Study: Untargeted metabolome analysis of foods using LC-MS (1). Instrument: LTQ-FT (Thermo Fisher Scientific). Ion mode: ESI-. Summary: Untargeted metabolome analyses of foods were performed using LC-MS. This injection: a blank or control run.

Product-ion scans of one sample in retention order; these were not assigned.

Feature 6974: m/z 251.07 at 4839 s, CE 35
251.07:999 207.29:383 223.12:348 233.18:316 209.33:277 222.11:235 208.21:171 214.91:130 224.15:93 178.76:88 197.05:67 165.32:58 195.09:44 193.88:31 193.11:29 189.20:29 180.17:27 234.94:26 137.06:23 205.33:23 99.27:21 139.20:21

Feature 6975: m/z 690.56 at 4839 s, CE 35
644.07:999 582.05:900 647.19:632 590.14:510 654.73:475 672.78:320 456.40:277 676.30:264 605.52:185 330.92:180 662.57:173 598.18:169 521.12:156 669.05:153 648.76:150 665.67:144 628.41:142 635.06:107 372.93:105 564.57:105 295.50:97 671.91:92

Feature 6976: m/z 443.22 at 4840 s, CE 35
425.12:999 387.51:490 397.24:288 399.03:282 428.26:279 398.16:212 309.33:180 380.06:167 226.95:165 339.45:164 335.31:141 355.40:122 190.97:121 265.21:112 353.46:96 198.93:90 211.39:89 388.54:85 175.93:82 359.05:80 251.40:80 209.23:79

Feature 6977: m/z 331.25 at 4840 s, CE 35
313.25:999 234.98:32 287.11:31

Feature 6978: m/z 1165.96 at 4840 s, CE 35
1006.00:999 906.04:217 1126.91:73 778.22:56

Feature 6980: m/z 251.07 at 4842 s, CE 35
251.20:999 223.21:403 233.26:334 166.99:242 207.07:179 195.31:179 209.23:129 206.12:82 197.40:80 122.98:77 224.02:69 220.98:41 216.17:38 160.84:32 164.44:32 210.87:30 80.91:27 153.21:27 210.18:24 179.42:22 163.17:22 136.97:20

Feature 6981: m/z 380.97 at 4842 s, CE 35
363.31:999 362.55:559 364.01:410 337.34:399 352.42:356 119.14:342 319.26:332 231.05:320 361.11:264 338.09:251 287.42:242 168.80:235 253.10:223 335.00:196 213.38:184 336.31:182 269.24:157 212.03:150 345.15:149 239.21:143 280.17:139 351.32:135

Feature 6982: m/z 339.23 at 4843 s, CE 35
321.25:999 183.02:238 323.26:127 183.90:60 295.21:51 196.86:48

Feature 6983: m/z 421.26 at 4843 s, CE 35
403.25:999 357.24:979 374.96:912 325.19:381 341.39:312 309.02:257 326.83:227 339.49:221 378.02:212 404.27:211 407.10:197 269.32:136 255.12:129 321.33:105 377.03:104 185.08:103 283.22:99 214.99:99 273.12:98 323.74:89 362.85:88 413.46:85

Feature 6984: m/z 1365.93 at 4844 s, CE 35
1299.12:999 1095.07:420 1203.83:149

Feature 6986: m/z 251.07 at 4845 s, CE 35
251.08:999 183.23:273 209.23:212 207.20:154 222.04:135 233.21:132 235.15:92 223.07:83 195.18:74 214.94:62 224.98:43 148.96:42 203.25:41 208.42:39 153.08:39 143.00:38 92.99:37 204.99:30 230.83:30 219.88:29 124.81:29 127.25:28

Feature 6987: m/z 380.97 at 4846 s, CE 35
363.32:999 362.26:728 313.39:391 335.26:303 320.45:289 319.30:260 337.24:243 372.54:231 168.79:190 275.26:181 230.96:138 118.99:116 183.06:115 140.82:115 331.04:110 311.12:104 323.17:104 347.96:97 287.59:88 353.37:79 211.32:75 334.18:75
